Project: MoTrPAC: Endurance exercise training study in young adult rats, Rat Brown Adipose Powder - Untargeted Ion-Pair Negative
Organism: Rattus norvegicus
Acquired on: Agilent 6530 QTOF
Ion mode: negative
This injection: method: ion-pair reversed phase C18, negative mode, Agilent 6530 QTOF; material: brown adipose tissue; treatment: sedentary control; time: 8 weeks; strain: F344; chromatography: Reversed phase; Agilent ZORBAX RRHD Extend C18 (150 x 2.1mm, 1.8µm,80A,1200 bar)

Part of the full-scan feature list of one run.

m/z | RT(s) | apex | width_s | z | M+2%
413.292 | 922 | 2.4e3 | 5 | - | -
321.211 | 923 | 7.5e3 | 6 | - | -
1143.581 | 923 | 7.5e3 | 5 | 1 | -
966.639 | 923 | 4.7e3 | 5 | - | -
622.374 | 923 | 2.4e3 | 6 | - | -
541.290 | 924 | 7.5e3 | 6 | - | -
1064.552 | 924 | 6.6e3 | 5 | 1 | -
645.276 | 924 | 4.3e3 | 5 | - | -
1149.528 | 924 | 4.2e3 | 5 | 1 | -
363.221 | 924 | 2.1e3 | 6 | - | -
606.376 | 924 | 2.1e3 | 7 | 1 | -
662.365 | 925 | 7.2e3 | 7 | 1 | 16
1030.352 | 925 | 6.9e3 | 9 | 1 | 22
1169.595 | 925 | 5.1e3 | 5 | 1 | 22
609.355 | 925 | 3.2e3 | 6 | 1 | -
566.348 | 925 | 2.7e3 | 5 | 1 | -
1075.693 | 925 | 2.6e3 | 5 | 1 | -
818.204 | 926 | 9.7e3 | 7 | - | -
748.548 | 926 | 9.7e3 | 5 | 1 | -
665.339 | 926 | 7.3e3 | 6 | 1 | -
255.229 | 926 | 7.1e3 | 6 | - | -
729.384 | 926 | 6.4e3 | 5 | 1 | -
1163.644 | 926 | 5.1e3 | 7 | 1 | 27
903.181 | 926 | 4.8e3 | 8 | 1 | -
435.252 | 926 | 4.3e3 | 6 | - | -
1189.660 | 926 | 4.1e3 | 6 | 1 | -
506.325 | 926 | 3.8e3 | 5 | - | -
630.376 | 926 | 3.0e3 | 5 | - | -
543.448 | 926 | 2.7e3 | 5 | - | -
613.287 | 926 | 2.6e3 | 6 | - | -
923.246 | 927 | 9.1e3 | 6 | 1 | 13
529.425 | 927 | 8.9e3 | 4 | 1 | -
395.248 | 927 | 6.0e3 | 5 | 1 | -
1008.223 | 927 | 5.9e3 | 5 | 1 | -
1093.202 | 927 | 4.6e3 | 5 | - | -
633.352 | 927 | 4.1e3 | 7 | 1 | -
435.130 | 927 | 4.0e3 | 4 | - | -
417.224 | 927 | 3.7e3 | 5 | - | -
988.158 | 927 | 3.6e3 | 7 | 1 | -
420.198 | 927 | 3.4e3 | 5 | 1 | -
524.310 | 927 | 3.3e3 | 5 | - | -
498.246 | 927 | 3.2e3 | 6 | - | -
729.426 | 927 | 2.8e3 | 6 | - | -
1158.112 | 927 | 2.3e3 | 5 | - | -
1073.136 | 927 | 2.2e3 | 7 | - | -
603.440 | 928 | 8.1e3 | 3 | 1 | -
1067.186 | 928 | 3.1e3 | 5 | - | -
821.433 | 928 | 2.9e3 | 6 | 1 | -
1178.180 | 928 | 2.7e3 | 4 | - | -
656.832 | 928 | 2.7e3 | 5 | - | -
457.401 | 928 | 2.5e3 | 5 | - | -
279.233 | 928 | 2.2e3 | 6 | - | -
822.569 | 929 | 8.9e3 | 5 | - | -
511.305 | 929 | 8.6e3 | 4 | - | -
655.474 | 929 | 6.1e3 | 4 | 1 | -
677.455 | 929 | 6.1e3 | 4 | 1 | -
315.233 | 929 | 2.6e3 | 5 | - | -
509.147 | 929 | 2.5e3 | 7 | - | -
494.213 | 929 | 2.3e3 | 7 | - | -
1120.667 | 930 | 8.8e3 | 5 | 1 | 19
571.338 | 930 | 5.3e3 | 7 | - | -
949.541 | 930 | 4.6e3 | 4 | 1 | -
1179.630 | 930 | 4.4e3 | 7 | 1 | 21
1100.604 | 930 | 3.1e3 | 5 | 1 | -
444.307 | 930 | 2.3e3 | 4 | - | -
1094.653 | 931 | 1.1e4 | 6 | 1 | 23
439.274 | 931 | 7.1e3 | 4 | - | -
766.301 | 931 | 5.1e3 | 5 | 1 | -
241.218 | 932 | 8.0e3 | 4 | - | -
763.327 | 932 | 4.3e3 | 5 | 1 | -
1058.592 | 932 | 4.1e3 | 4 | 1 | -
518.287 | 932 | 3.4e3 | 4 | - | -
521.262 | 933 | 1.0e4 | 7 | 1 | -
483.300 | 933 | 4.4e3 | 5 | - | -
743.447 | 933 | 4.3e3 | 7 | 1 | -
1143.570 | 933 | 2.9e3 | 5 | 1 | -
925.541 | 934 | 1.0e4 | 4 | 1 | 16
1109.186 | 934 | 7.8e3 | 9 | 1 | 12
691.216 | 934 | 5.5e3 | 6 | - | -
606.239 | 934 | 5.5e3 | 6 | 1 | -
1194.163 | 934 | 4.3e3 | 9 | 1 | -
824.585 | 934 | 3.7e3 | 6 | 1 | -
527.326 | 934 | 3.2e3 | 5 | - | -
776.194 | 934 | 2.8e3 | 5 | - | -
861.171 | 934 | 2.1e3 | 5 | - | -
798.566 | 935 | 9.3e3 | 5 | 1 | 14
470.213 | 935 | 8.8e3 | 5 | 1 | -
538.351 | 935 | 8.1e3 | 6 | 1 | 13
467.240 | 935 | 6.1e3 | 6 | - | -
485.145 | 935 | 5.8e3 | 5 | 1 | 39
782.571 | 935 | 5.7e3 | 4 | 1 | -
714.433 | 935 | 4.2e3 | 4 | 1 | -
504.310 | 935 | 4.2e3 | 6 | 1 | -
796.260 | 935 | 3.0e3 | 6 | - | -
711.458 | 935 | 2.6e3 | 5 | - | -
609.352 | 936 | 8.5e3 | 5 | 1 | -
737.489 | 936 | 5.5e3 | 5 | 1 | -
606.377 | 936 | 3.8e3 | 5 | 1 | -
897.231 | 936 | 3.2e3 | 13 | - | -
358.296 | 936 | 2.5e3 | 5 | - | -
626.305 | 936 | 2.4e3 | 8 | - | -
711.281 | 936 | 2.4e3 | 6 | - | -
708.398 | 936 | 2.0e3 | 7 | 1 | -
631.259 | 937 | 8.6e3 | 5 | - | -
466.295 | 937 | 6.6e3 | 6 | 1 | -
716.237 | 937 | 6.3e3 | 5 | - | -
801.214 | 937 | 4.7e3 | 5 | - | -
594.343 | 937 | 4.3e3 | 6 | - | -
886.192 | 937 | 3.4e3 | 5 | - | -
812.582 | 937 | 3.2e3 | 4 | 1 | -
546.284 | 937 | 3.0e3 | 7 | - | -
520.313 | 937 | 2.9e3 | 6 | - | -
1056.149 | 937 | 2.8e3 | 5 | 1 | -
971.169 | 937 | 2.8e3 | 6 | - | -
645.201 | 937 | 2.5e3 | 4 | - | -
664.411 | 937 | 2.1e3 | 6 | - | -
475.246 | 938 | 6.2e3 | 5 | - | -
766.236 | 938 | 3.8e3 | 5 | - | -
851.214 | 938 | 3.3e3 | 6 | - | -
887.189 | 938 | 3.1e3 | 7 | - | -
560.224 | 938 | 2.5e3 | 5 | - | -
788.581 | 939 | 1.1e4 | 5 | 1 | 15
596.281 | 939 | 7.6e3 | 6 | - | -
547.278 | 939 | 7.4e3 | 6 | 1 | -
826.269 | 939 | 6.9e3 | 6 | 1 | -
632.257 | 939 | 6.3e3 | 5 | 1 | -
656.315 | 939 | 6.3e3 | 6 | 1 | -
717.234 | 939 | 5.0e3 | 7 | 1 | -
681.260 | 939 | 4.5e3 | 7 | - | -
911.245 | 939 | 4.2e3 | 7 | 1 | -
802.210 | 939 | 4.0e3 | 6 | 1 | -
741.291 | 939 | 3.3e3 | 6 | 1 | -
996.225 | 939 | 3.1e3 | 7 | 1 | -
1166.176 | 939 | 2.5e3 | 6 | - | -
666.432 | 940 | 1.0e4 | 5 | 1 | 17
461.144 | 940 | 9.1e3 | 6 | 1 | 39
449.188 | 940 | 8.6e3 | 6 | 1 | -
241.217 | 940 | 7.3e3 | 6 | - | -
774.564 | 940 | 6.0e3 | 6 | 1 | -
765.274 | 940 | 4.4e3 | 6 | - | -
609.527 | 940 | 4.2e3 | 6 | 1 | -
531.190 | 940 | 2.8e3 | 6 | - | -
800.581 | 940 | 2.7e3 | 5 | 1 | -
972.167 | 940 | 2.3e3 | 7 | 1 | -
1081.200 | 940 | 2.3e3 | 7 | - | -
749.437 | 940 | 2.1e3 | 4 | - | -
62.988 | 940 | 2.0e3 | 21 | - | -
443.239 | 941 | 1.1e4 | 5 | 1 | -
883.676 | 941 | 9.6e3 | 5 | 1 | -
680.297 | 941 | 9.1e3 | 5 | - | -
401.899 | 941 | 7.3e3 | 23 | - | -
384.236 | 941 | 4.8e3 | 5 | - | -
850.250 | 941 | 3.9e3 | 6 | - | -
935.229 | 941 | 3.0e3 | 5 | - | -
528.216 | 941 | 2.7e3 | 6 | - | -
1020.204 | 941 | 2.2e3 | 6 | - | -
525.241 | 941 | 2.1e3 | 6 | - | -
580.117 | 941 | 2.1e3 | 22 | - | -
745.460 | 941 | 2.0e3 | 6 | - | -
1038.018 | 942 | 3.0e3 | 8 | - | -
481.124 | 942 | 2.5e3 | 22 | - | -
458.170 | 942 | 2.4e3 | 7 | - | -
953.041 | 942 | 2.1e3 | 8 | - | -
741.809 | 943 | 1.1e4 | 21 | - | -
656.831 | 943 | 1.0e4 | 21 | - | -
416.284 | 943 | 4.9e3 | 6 | - | -
316.921 | 943 | 4.3e3 | 22 | - | -
567.343 | 943 | 3.0e3 | 7 | - | -
868.062 | 943 | 2.8e3 | 9 | - | -
410.162 | 943 | 2.7e3 | 25 | - | -
1122.998 | 943 | 2.3e3 | 9 | - | -
576.372 | 943 | 2.2e3 | 25 | - | -
631.471 | 944 | 6.7e3 | 4 | 1 | -
626.348 | 944 | 5.7e3 | 5 | 1 | -
544.283 | 944 | 4.3e3 | 16 | - | -
565.288 | 945 | 9.8e3 | 5 | 1 | -
543.341 | 945 | 9.2e3 | 8 | 1 | 9
650.264 | 945 | 6.2e3 | 6 | 1 | -
706.312 | 945 | 5.3e3 | 6 | 1 | -
384.312 | 945 | 4.8e3 | 7 | 1 | -
681.487 | 945 | 4.4e3 | 4 | 1 | -
735.242 | 945 | 4.2e3 | 6 | 1 | -
387.287 | 945 | 4.1e3 | 5 | - | -
820.220 | 945 | 3.8e3 | 5 | - | -
802.598 | 945 | 3.7e3 | 5 | 1 | -
496.230 | 945 | 2.6e3 | 5 | - | -
905.197 | 945 | 2.5e3 | 6 | - | -
511.159 | 945 | 2.3e3 | 5 | - | -
805.440 | 946 | 4.5e3 | 5 | 1 | -
540.366 | 946 | 4.1e3 | 9 | - | -
1003.673 | 946 | 3.2e3 | 5 | 1 | -
450.299 | 946 | 2.6e3 | 5 | - | -
791.291 | 946 | 2.5e3 | 6 | - | -
325.274 | 946 | 2.1e3 | 8 | - | -
1095.217 | 947 | 1.1e4 | 8 | 1 | 13
1193.693 | 947 | 7.6e3 | 5 | 1 | 18
667.355 | 947 | 6.9e3 | 6 | 1 | -
664.383 | 947 | 6.1e3 | 7 | 1 | -
494.300 | 947 | 4.8e3 | 87 | 1 | -
834.530 | 947 | 3.2e3 | 7 | 1 | -
